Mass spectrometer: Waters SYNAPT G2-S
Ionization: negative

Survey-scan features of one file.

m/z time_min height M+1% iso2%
145.061 0.71 1.1e3 - -
143.035 0.77 1.2e3 - -
145.014 0.85 1.0e3 - -
247.839 0.91 1.5e3 - -
253.919 0.99 1.4e3 - -
228.940 0.99 1.3e3 - -
168.890 0.99 1.3e3 - -
468.874 0.99 1.2e3 - -
251.903 0.99 1.2e3 - -
151.887 0.99 1.2e3 - -
391.967 0.99 8.7e2 - -
682.882 0.99 5.1e2 - -
155.952 0.99 4.7e2 - -
199.941 1.05 1.4e3 - -
568.940 1.05 1.3e3 - -
151.026 1.05 1.2e3 - -
402.010 1.05 1.0e3 - -
289.936 1.05 8.0e2 - -
270.960 1.05 7.3e2 - -
213.001 1.11 1.3e3 - -
280.989 1.11 1.2e3 - -
252.054 1.11 6.7e2 - -
218.990 1.11 6.6e2 - -
324.931 1.11 5.6e2 - -
370.905 1.11 5.5e2 - -
418.990 1.19 5.8e2 - -
140.046 1.25 1.1e3 - -
266.980 1.25 1.1e3 - -
206.988 1.25 8.9e2 - -
280.932 1.25 7.8e2 - -
369.962 1.25 2.8e2 - -
162.894 1.25 2.8e2 - -
359.054 1.33 1.4e3 - -
258.991 1.33 1.4e3 - -
123.009 1.33 7.9e2 - -
202.965 1.33 6.6e2 - -
325.185 1.33 2.8e2 - -
323.038 1.39 9.5e2 - -
259.997 1.39 8.8e2 - -
160.999 1.39 8.6e2 - -
186.929 1.39 7.5e2 - -
409.041 1.39 4.6e2 - -
203.971 1.39 3.2e2 - -
392.058 1.47 1.5e3 - -
132.991 1.47 1.2e3 - -
232.998 1.47 1.1e3 - -
303.010 1.47 7.6e2 - -
235.022 1.47 5.8e2 - -
152.071 1.47 4.9e2 - -
215.054 1.47 4.4e2 - -
172.991 1.47 4.2e2 - -
284.990 1.47 4.1e2 - -
212.054 1.52 9.9e2 - -
250.039 1.52 8.7e2 - -
112.985 1.52 6.0e2 - -
164.927 1.52 3.2e2 - -
143.034 1.58 1.5e3 - -
271.093 1.58 1.1e3 - -
145.931 1.58 1.1e3 - -
205.984 1.58 8.9e2 - -
130.966 1.58 5.9e2 - -
273.060 1.58 5.7e2 - -
194.049 1.66 1.5e3 - -
174.956 1.66 1.2e3 - -
298.041 1.66 9.2e2 - -
395.046 1.66 9.0e2 - -
311.039 1.66 7.6e2 - -
202.072 1.72 1.4e3 - -
329.049 1.80 1.5e3 - -
421.009 1.80 1.1e3 - -
382.019 1.80 1.1e3 - -
327.084 1.80 8.8e2 - -
431.119 1.86 1.4e3 - -
101.024 1.86 1.0e3 - -
419.155 1.94 1.4e3 - -
124.016 1.94 1.4e3 - -
333.082 1.94 1.3e3 - -
417.141 1.94 1.2e3 - -
565.116 1.94 1.0e3 - -
199.061 1.94 7.6e2 - -
445.133 1.94 6.5e2 - -
342.129 2.00 1.2e3 - -
423.130 2.00 1.1e3 - -
417.103 2.00 9.6e2 - -
319.013 2.00 9.4e2 - -
103.003 2.00 9.3e2 - -
333.047 2.00 8.9e2 - -
345.117 2.00 7.8e2 - -
241.070 2.00 7.6e2 - -
393.137 2.06 1.5e3 - -
290.069 2.06 1.4e3 - -
209.046 2.06 1.3e3 - -
384.074 2.06 1.2e3 - -
143.071 2.06 8.3e2 - -
349.057 2.14 1.1e3 - -
301.002 2.14 9.6e2 - -
235.007 2.20 9.6e2 - -
417.136 2.20 7.8e2 - -
485.127 2.20 7.6e2 - -
315.018 2.28 1.4e3 - -
479.119 2.28 1.2e3 - -
397.076 2.28 1.1e3 - -
287.150 2.28 9.6e2 - -
289.129 2.28 9.4e2 - -
320.116 2.34 1.0e3 - -
209.083 2.42 1.5e3 - -
349.133 2.42 1.4e3 - -
329.033 2.42 8.6e2 - -
235.060 2.54 1.0e3 - -
179.071 2.62 1.5e3 - -
237.076 2.62 1.5e3 - -
411.092 2.62 1.4e3 - -
455.118 2.62 1.2e3 - -
375.166 2.62 5.6e2 - -
225.113 2.68 1.3e3 - -
223.097 2.68 1.1e3 - -
380.180 2.68 8.3e2 - -
446.210 2.68 7.7e2 - -
453.141 2.68 7.6e2 - -
155.108 2.76 1.5e3 - -
443.154 2.76 1.4e3 - -
495.113 2.76 7.8e2 - -
459.186 2.76 6.1e2 - -
463.218 2.76 5.8e2 - -
308.118 2.82 8.8e2 - -
351.071 2.90 1.5e3 - -
265.071 2.90 5.9e2 - -
306.137 2.96 1.3e3 - -
412.105 3.02 1.5e3 - -
271.155 3.02 7.2e2 - -
457.167 3.02 6.2e2 - -
213.113 3.02 5.6e2 - -
153.056 3.02 4.4e2 - -
465.101 3.10 1.0e3 - -
381.028 3.10 7.6e2 - -
301.166 3.10 6.2e2 - -
441.136 3.10 5.1e2 - -
205.050 3.16 1.4e3 - -
431.096 3.16 9.7e2 - -
171.103 3.16 9.2e2 - -
185.118 3.16 8.3e2 - -
461.106 3.16 8.0e2 - -
215.129 3.16 3.2e2 - -
303.054 3.24 1.4e3 - -
435.092 3.24 1.1e3 - -
315.055 3.24 1.1e3 - -
325.038 3.24 5.1e2 - -
405.121 3.30 1.3e3 - -
346.133 3.30 1.1e3 - -
497.125 3.30 4.3e2 - -
555.244 3.38 1.4e3 - -
369.119 3.38 1.3e3 - -
431.154 3.38 1.1e3 - -
315.181 3.38 6.0e2 - -
278.103 3.38 5.9e2 - -
493.132 3.38 5.8e2 - -
403.107 3.38 4.5e2 - -
163.075 3.38 4.2e2 - -
477.175 3.44 1.5e3 - -
303.088 3.44 1.5e3 - -
497.201 3.44 1.2e3 - -
229.108 3.44 6.3e2 - -
247.097 3.44 3.9e2 - -
254.926 3.44 3.9e2 - -
435.187 3.44 2.9e2 - -
313.165 3.50 7.1e2 - -
366.063 3.50 6.1e2 - -
318.138 3.50 5.8e2 - -
519.109 3.50 4.5e2 - -
463.122 3.50 3.4e2 - -
233.081 3.50 3.2e2 - -
451.122 3.58 1.5e3 - -
269.141 3.58 1.1e3 - -
407.192 3.58 6.6e2 - -
493.169 3.58 6.6e2 - -
251.091 3.58 5.8e2 - -
359.170 3.58 3.1e2 - -
407.064 3.63 1.2e3 - -
297.044 3.63 1.2e3 - -
316.122 3.63 9.4e2 - -
379.101 3.63 8.0e2 - -
563.171 3.63 5.3e2 - -
523.177 3.63 4.2e2 - -
151.076 3.63 3.9e2 - -
103.003 3.63 2.4e2 - -
423.128 3.71 6.9e2 - -
446.206 3.71 5.8e2 - -
235.096 3.71 3.8e2 - -
339.017 3.71 3.1e2 - -
381.118 3.77 1.5e3 - -
317.114 3.77 1.0e3 - -
473.161 3.77 9.8e2 - -
406.179 3.77 3.9e2 - -
515.210 3.85 1.3e3 - -
331.139 3.85 9.2e2 - -
467.117 3.85 8.3e2 - -
285.170 3.85 4.1e2 - -
283.117 3.91 1.5e3 - -
248.989 3.91 1.4e3 - -
549.117 3.91 1.3e3 - -
